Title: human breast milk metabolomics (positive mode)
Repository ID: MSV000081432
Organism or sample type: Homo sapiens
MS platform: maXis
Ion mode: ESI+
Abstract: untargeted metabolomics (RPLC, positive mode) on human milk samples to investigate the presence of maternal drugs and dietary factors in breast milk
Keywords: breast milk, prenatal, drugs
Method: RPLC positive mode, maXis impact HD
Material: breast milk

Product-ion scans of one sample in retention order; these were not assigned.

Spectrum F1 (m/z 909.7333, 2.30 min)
strong (>30%): 858.415 800.884 786.892 435.184 307.124 289.115 285.118 258.109 253.093 240.097 232.093 217.083 202.083 193.082 175.070 174.091 171.114 168.080 145.061 143.118 102.054
medium (5-30%): 858.899 849.899 714.744 672.840 436.185 417.173 313.118 298.111 290.116 280.095 271.103 214.081 171.153 157.061 106.051

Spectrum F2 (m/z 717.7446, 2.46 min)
strong (>30%): 564.240 553.195 479.661 426.187 425.690 336.130 305.065 232.128 216.105 215.103 157.056 133.062
medium (5-30%): 704.304 692.203 662.221 659.751 644.291 634.263 544.874 495.204 489.184 481.700 474.680 449.215 434.106 431.178 408.180 314.093 308.137 286.104 276.168 211.106 207.090 200.099 102.073 102.052

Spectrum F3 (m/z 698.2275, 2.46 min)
strong (>30%): 698.223 681.203 587.194 551.157 504.282 453.123 441.120 424.102 423.100 408.230 407.228 342.143 340.135 336.069 329.151 302.082 294.059 269.095 266.064 258.109 240.099 231.115 141.071 122.028 120.081 113.070
medium (5-30%): 682.200 680.216 553.157 440.126 332.069 271.111 270.105 243.110 102.053 94.013

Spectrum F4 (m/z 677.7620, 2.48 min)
strong (>30%): 434.109 336.130 286.104 232.129 217.084 207.087 133.061 102.056
medium (5-30%): 663.215 662.218 651.272 633.262 564.239 547.187 495.212 492.249 472.201 454.657 445.154 440.190 421.220 343.117 338.657 337.128 318.126 308.134 306.060 305.062 304.121 215.106 199.072 189.091 183.112 179.092 157.063 116.033

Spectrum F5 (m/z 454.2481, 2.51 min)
strong (>30%): 136.076 129.102
medium (5-30%): 398.202 373.172 328.233 308.195 301.189 298.142 297.153 270.144 265.119 244.128 237.127 231.154 230.150 210.123 209.092 200.138 199.111 199.071 198.121 192.102 189.086 186.130 183.150 173.128 167.118 155.121 144.064 140.110 138.128 137.080 130.104 119.050 91.058 84.081

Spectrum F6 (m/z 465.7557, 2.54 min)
strong (>30%): 276.166 199.068 175.118 112.087
medium (5-30%): 451.247 439.275 425.880 344.159 334.157 325.224 316.997 279.162 270.130 259.142 253.210 241.129 235.152 213.159 209.164 202.106 200.164 200.141 196.073 183.110 169.135 158.091 155.125 155.083 153.103 139.082 130.105 130.083 129.104 110.094 97.039 96.047

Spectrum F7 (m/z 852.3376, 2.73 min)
strong (>30%): 816.367 803.845 803.354 786.324 737.319 736.786 727.767 703.289 688.282 687.786 679.288 678.779 639.299 560.281 270.194 232.131 133.061
medium (5-30%): 852.330 804.347 755.377 754.860 718.398 638.790 630.290 625.283 624.808 588.262 574.277 565.771 500.715 476.274 466.206 384.077 316.154 286.101 215.104

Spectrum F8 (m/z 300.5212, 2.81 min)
strong (>30%): 214.130 197.104
medium (5-30%): 286.208 285.200 273.197 260.195 198.104 185.170 180.079 172.109 169.134 155.082 147.113 138.064 129.106 127.089 115.086 86.095
weak (<5%): 296.164 253.169 226.156 215.132 211.115 186.140 185.101 169.110 156.080 140.080 139.055 130.087 126.055 113.071 112.089 104.053 99.067 84.079

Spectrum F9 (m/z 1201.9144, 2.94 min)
strong (>30%): 342.180 341.182 226.117
medium (5-30%): 1201.914 1199.814 1197.818 1194.992 1190.584 1176.890 1163.226 1162.228 1155.542 1154.570 1089.192 1088.150 1024.079 983.951 877.008 858.527 802.435 800.384 794.408 689.839 647.321 596.339 593.238 580.326 369.180 365.102 354.181 349.185 324.159 313.182 227.103 136.817 136.079

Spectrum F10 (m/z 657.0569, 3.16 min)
strong (>30%): 580.858 526.508 499.218 483.783 441.211 421.221 395.181 375.070 327.161 313.149 305.083 245.065 240.093 238.162 231.096 218.093 217.079 213.085 199.098 199.073 187.146 187.068 181.057 175.122 173.129 170.048 159.080 141.064 140.070 138.054 129.098 119.088 116.069 110.069 101.085 84.046

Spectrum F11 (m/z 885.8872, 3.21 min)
strong (>30%): 885.898 819.866 703.320 613.291 362.196 315.128 232.130 217.079 200.102 197.129 185.125 169.134 157.133 138.056 133.060 110.071
medium (5-30%): 811.419 761.813 761.319 756.312 721.844 688.293 687.798 648.309 604.792 583.767 569.796 556.266 511.248 304.116 229.114 199.067 189.088 159.078 158.138 129.102

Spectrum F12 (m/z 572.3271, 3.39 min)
strong (>30%): 365.204 252.108 211.143 183.149 110.071
medium (5-30%): 545.278 519.264 478.299 456.274 448.227 415.253 413.731 405.223 379.231 379.169 365.705 334.185 308.685 308.183 298.175 283.183 282.180 265.128 224.114 212.145 207.088 205.118 184.151 169.133 159.112
weak (<5%): 520.268 449.231 366.207 351.208 237.134 235.083

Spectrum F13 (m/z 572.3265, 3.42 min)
strong (>30%): 211.144 183.149
medium (5-30%): 478.299 456.272 450.306 449.222 448.223 415.255 405.217 403.195 379.231 365.706 365.202 335.182 334.184 311.174 308.182 306.188 298.174 282.180 266.125 252.106 237.130 235.077 224.110 214.157 212.151 212.108 205.117 201.119 197.126 184.151 166.058 159.114 155.095 110.072

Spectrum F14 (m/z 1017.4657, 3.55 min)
strong (>30%): 1013.452 946.429 729.256 644.810 435.157 357.173 321.121 315.201 303.105 264.134 264.097 246.085 229.117 215.140 204.082 201.122 183.150 136.076 133.060 116.070 104.053 102.050 101.071 86.095
medium (5-30%): 1001.085 946.072 840.378 774.644 744.243 552.177 463.279 435.678 275.106 269.060 244.092 126.050

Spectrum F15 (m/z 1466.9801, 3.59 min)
strong (>30%): 1466.980 1435.327 1434.994 1434.314 254.157 204.088 138.052
medium (5-30%): 1461.694 1461.388 1461.310 1461.004 1435.169 1434.651 1433.995 1433.686 1433.636 1428.621 1428.285 1408.333 1408.025 1407.963 1402.311 1402.181 1402.002 1401.645 1401.358 1401.337 1397.969 1395.795 1374.716 1368.983 366.132 205.085 186.077 168.066 126.055

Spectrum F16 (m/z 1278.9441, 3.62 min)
strong (>30%): 1278.944
medium (5-30%): 1277.294 1275.459 1274.605 1265.103 1184.213 1169.625 1160.900 1160.562 1160.246 1140.547 1044.479 898.245 859.403 858.886 858.387 575.616 366.134 287.178 286.173 274.087 229.150 212.139 211.141 204.086 168.069 138.051 136.073 126.055 112.087 72.083
weak (<5%): 1272.892 1270.888 866.379 673.301 385.243

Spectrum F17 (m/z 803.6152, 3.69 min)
strong (>30%): 740.378 574.264 560.267 540.253 500.272 392.215 310.171 309.119 147.111 136.074 129.102 119.047
medium (5-30%): 783.427 741.377 722.283 705.632 705.291 673.789 673.316 643.740 639.276 629.315 625.298 623.255 603.297 601.322 594.752 574.758 541.258 509.741 421.204 392.712 198.082 173.126 153.061 86.096

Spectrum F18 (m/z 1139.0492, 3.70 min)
strong (>30%): 286.169
medium (5-30%): 1135.173 1131.071 1106.470 1088.558 1077.528 1071.495 1054.482 1046.840 1034.477 1014.182 964.713 791.374 718.047 712.386 625.393 609.601 523.220 512.247 417.197 400.716 385.240 366.138 337.109 288.174 287.176 284.170 211.817 211.141 204.083 193.158 186.077 185.092 183.147 168.067 138.052

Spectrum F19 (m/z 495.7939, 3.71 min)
strong (>30%): 354.171 226.115 211.140 183.146 116.068
medium (5-30%): 467.255 454.243 453.234 439.299 438.302 426.249 425.240 421.275 355.173 339.157 326.176 325.226 324.223 309.155 275.167 257.122 244.144 243.141 242.097 240.093 228.130 227.117 212.141 208.104 200.138 198.123 115.085 102.069 101.069 86.094 84.041

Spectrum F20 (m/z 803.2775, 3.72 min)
strong (>30%): 286.170 244.090 211.141 183.146
medium (5-30%): 738.283 698.333 682.297 629.313 609.277 603.253 601.264 540.259 510.238 500.269 472.278 392.220 310.171 287.174 244.134 228.169 227.063 216.095 215.135 212.150 208.071 197.126 189.121 184.150 171.073 147.112 136.076 133.057 130.086 129.099 101.066 86.094

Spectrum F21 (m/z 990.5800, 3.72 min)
strong (>30%): 990.577 667.362 552.303 525.232 231.095 203.098
medium (5-30%): 876.525 875.515 777.454 720.731 677.383 665.377 583.299 580.244 554.310 549.341 542.237 508.266 473.215 467.247 453.237 413.173 412.163 394.154 354.172 344.170 327.189 311.120 293.110 232.095 227.116 226.114 211.143 183.148 182.077 144.063

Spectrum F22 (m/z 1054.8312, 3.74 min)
strong (>30%): 228.166
medium (5-30%): 1051.582 940.089 327.231 244.086 229.170 212.145 211.140 183.145 136.073 133.059
weak (<5%): 1050.585 979.109 940.406 903.855 902.069 840.334 839.369 815.434 774.988 730.292 649.247 617.278 499.766 292.098 286.177 281.113 245.089 231.096 204.083 197.126 184.147 167.079 115.084 101.069 86.095

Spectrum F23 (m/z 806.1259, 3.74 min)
strong (>30%): 540.253 286.171 183.145
medium (5-30%): 741.374 698.330 682.797 682.288 673.291 672.985 629.312 594.760 574.287 551.753 541.265 500.273 439.204 397.206 392.214 385.236 310.169 287.173 266.141 244.090 241.076 217.078 214.082 212.142 211.141 197.127 189.120 184.152 173.126 171.074 163.076 147.111 136.074

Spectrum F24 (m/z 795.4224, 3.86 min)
strong (>30%): 640.364 634.356 583.353 582.343 544.784 507.213 492.770 484.275 339.194 285.194 245.121 244.160 226.111 217.131 181.096 86.096
medium (5-30%): 786.468 770.420 769.417 732.314 577.819 508.215 460.220 458.250 313.189 294.174 268.121 261.119 246.124 245.162 199.104 171.110 157.093 129.100 110.071 84.079

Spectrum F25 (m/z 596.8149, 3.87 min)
strong (>30%): 460.216 339.189 285.192 245.118 244.157 226.110 217.127 120.078
medium (5-30%): 591.813 582.334 507.207 462.237 451.285 410.156 341.131 340.197 315.173 314.673 311.193 268.120 263.092 231.110 230.108 226.143 214.123 213.080 198.118 185.119 185.092 171.106 169.127 157.091 157.054 131.089 129.096 115.083

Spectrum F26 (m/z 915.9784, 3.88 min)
strong (>30%): 345.166 226.110
medium (5-30%): 780.398 697.351 608.361 598.273 556.301 555.291 478.250 436.236 379.181 346.169 340.176 339.193 333.050 328.178 328.141 327.157 324.218 323.158 258.133 248.115 242.144 233.121 231.084 230.106 227.111 211.133 209.089 199.172 198.115 183.143 169.124 153.096 115.082 101.067

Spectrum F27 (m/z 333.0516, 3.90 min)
strong (>30%): 333.048
medium (5-30%): 331.223 331.198 314.205 311.067 306.054 304.975 296.027 288.037 263.962 249.051 248.050 240.000 234.032 217.029 216.031 213.970 201.069 183.108 178.049 177.045 173.051 161.996 159.996 156.070 156.014 150.058 149.058 146.100 140.040 122.979 118.078 115.067 110.957 108.039 81.974

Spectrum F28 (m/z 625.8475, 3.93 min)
strong (>30%): 623.016
medium (5-30%): 624.021 622.017 613.318 594.763 559.009 543.276 540.988 487.232 477.887 475.976 456.969 453.227 452.711 432.240 415.962 369.092 355.033 354.165 341.137 311.072 298.193 290.926 270.128 234.129 233.125 227.109 219.119 195.957 187.141 172.105 129.098 116.069 104.109 98.102 84.078

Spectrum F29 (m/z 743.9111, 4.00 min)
strong (>30%): 507.231 381.218 286.144 268.134 244.170 226.123 185.095 157.100
medium (5-30%): 732.345 583.372 582.370 544.798 508.236 400.234 399.229 382.220 371.233 363.208 339.208 287.146 269.135 258.148 250.123 245.172 245.132 242.118 226.157 224.108 217.136 199.111 198.127 187.147 186.100 181.100 147.114 101.074

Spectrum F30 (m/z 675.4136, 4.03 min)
strong (>30%): 552.332 453.258 354.193 279.150 261.133 233.136 226.127 185.169 116.075
medium (5-30%): 664.401 663.404 651.391 573.338 564.323 553.334 524.325 476.273 455.275 454.270 426.257 395.308 376.196 332.208 326.199 310.223 285.206 217.139 214.167 213.168 198.132 197.171 185.095 183.156 136.080 129.104 115.091

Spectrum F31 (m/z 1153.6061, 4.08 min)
strong (>30%): 1145.659 1144.656 1143.653 862.488 784.938 724.353 611.264 572.331 498.184 486.231 426.237 408.222 372.152 298.175 280.165 197.130 169.135 138.058 136.076 126.055 110.072
medium (5-30%): 918.520 863.482 821.890 785.443 740.364 640.351 628.357 499.192 414.163 321.119 241.083 230.117 211.147 183.147 118.085

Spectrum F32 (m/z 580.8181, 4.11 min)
strong (>30%): 201.124 116.070 110.070
medium (5-30%): 568.275 561.137 494.236 476.221 467.242 396.211 387.210 365.198 358.159 348.175 319.184 298.169 244.089 233.135 229.117 226.090 224.162 223.152 216.128 211.147 208.073 205.147 194.092 189.007 183.146 183.113 181.063 167.122 156.103 141.102 141.077 134.975 53.987

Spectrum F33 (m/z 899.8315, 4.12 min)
strong (>30%): 899.835 893.492 640.380 626.381 574.327 573.322 507.221 444.239 339.235 245.128 226.156 226.120 171.114 157.099 129.102
medium (5-30%): 845.429 754.454 709.875 709.376 641.389 640.884 631.375 575.336 518.818 484.793 381.213 341.147 294.178 268.129 235.091 217.133 199.105 181.098 159.089 136.074 86.097

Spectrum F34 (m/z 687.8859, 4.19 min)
strong (>30%): 686.337 330.164 312.156 251.151 215.140 211.144 197.129 187.144 183.149 116.071 110.072 86.095
medium (5-30%): 608.319 607.322 579.327 572.279 472.202 440.283 439.300 365.194 357.174 331.173 326.206 244.094 229.159 223.155 217.081 212.147 207.156 201.126 189.088 188.152 152.107 142.124 117.076 93.042

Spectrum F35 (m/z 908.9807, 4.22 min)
strong (>30%): 908.980 709.370 574.324 573.328 508.222 507.227 399.222 381.212 371.228 363.199 353.220 339.239 286.139 269.129 268.130 245.129 226.155 226.118 197.128 187.146 185.091 181.098 136.078 129.103 84.080
medium (5-30%): 845.419 686.397 366.126 287.144 258.146 242.114 224.096 215.137 186.127 157.100 130.105

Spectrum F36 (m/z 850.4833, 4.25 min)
strong (>30%): 507.226 438.234 339.201 327.162 295.177 226.118 120.078
medium (5-30%): 846.419 845.414 807.990 739.468 697.367 625.372 624.375 527.308 454.267 439.237 437.252 436.261 422.241 323.173 305.161 244.133 229.155 227.120 215.146 199.184 199.129 198.123 183.150 181.101 169.094 136.074 129.102 116.073 115.086

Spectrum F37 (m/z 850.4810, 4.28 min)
strong (>30%): 438.237 226.119 212.138 183.147 129.102 116.072
medium (5-30%): 732.332 697.375 623.413 507.224 470.252 456.272 454.262 426.229 425.751 366.136 327.169 323.171 253.233 244.123 242.150 227.128 215.190 211.144 204.087 198.126 185.170 183.112 169.139 145.108 144.066 132.083 110.068 105.069 101.074 86.094

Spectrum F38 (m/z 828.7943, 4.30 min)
strong (>30%): 573.324 310.213 245.131 242.189 231.115 226.156 226.119 217.134 215.141 203.122 197.129 169.134 155.117 86.096
medium (5-30%): 709.367 582.366 574.329 507.221 477.290 456.767 456.259 442.248 440.295 392.201 386.229 341.183 339.249 339.204 312.188 235.091 213.162 204.126 198.123 185.096 180.114 136.074

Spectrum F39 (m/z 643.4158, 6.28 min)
strong (>30%): 334.206 333.204
medium (5-30%): 335.221 294.216
weak (<5%): 627.009 624.811 577.017 576.717 473.308 412.140 405.100 389.109 386.763 375.043 369.190 365.838 343.252 338.174 333.057 331.186 318.864 315.247 310.059 306.036 305.977 293.207 251.170 251.132 243.052 219.875 216.881 209.955 190.200 155.136 135.847 92.858

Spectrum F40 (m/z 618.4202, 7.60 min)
strong (>30%): 558.023 540.010 477.992 475.992 448.271 351.961 291.232 247.206 209.119
medium (5-30%): 480.780 446.799 394.152 393.974 370.955 369.712 364.881 336.130 335.255 331.953 328.960 316.957 309.188 290.008 287.945 275.070 269.945 256.160 247.247 222.942 221.134 216.174 212.927 207.870 205.111 177.107 117.961
